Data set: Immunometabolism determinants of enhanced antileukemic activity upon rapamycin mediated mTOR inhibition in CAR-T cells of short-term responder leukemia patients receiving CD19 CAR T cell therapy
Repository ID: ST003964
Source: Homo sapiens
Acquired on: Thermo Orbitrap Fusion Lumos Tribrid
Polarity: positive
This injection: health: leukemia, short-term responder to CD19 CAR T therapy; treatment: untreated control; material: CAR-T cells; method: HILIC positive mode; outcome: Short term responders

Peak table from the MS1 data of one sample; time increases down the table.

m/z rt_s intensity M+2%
97.028 739 1.7e5 -
330.957 739 1.2e5 -
157.975 740 8.1e5 39
180.979 740 7.7e5 -
106.086 740 7.2e5 -
125.107 740 6.6e5 -
165.051 740 6.1e5 -
122.081 740 3.6e5 -
130.159 740 3.3e5 -
289.981 740 2.2e5 -
97.991 740 1.9e5 -
297.991 740 1.7e5 -
98.975 740 1.6e5 -
210.993 740 1.6e5 -
364.065 740 1.6e5 -
154.005 740 1.5e5 -
196.004 740 1.4e5 -
154.977 740 1.3e5 -
334.982 740 1.2e5 -
100.112 740 1.1e5 -
158.012 740 6.6e5 -
252.020 740 3.1e5 -
206.059 740 3.0e5 -
255.065 740 2.6e5 -
267.112 740 2.1e5 -
216.028 740 1.8e5 -
277.047 740 1.2e5 -
228.020 741 1.9e5 -
124.024 741 1.1e5 -
102.055 741 3.5e5 -
164.930 741 2.5e5 -
218.934 741 1.1e5 -
167.048 741 1.1e5 -
142.948 742 1.3e6 -
192.024 742 9.6e5 -
262.907 742 7.3e5 -
283.984 742 3.3e5 -
371.036 742 3.0e5 -
305.967 742 2.1e5 -
227.034 742 1.9e5 -
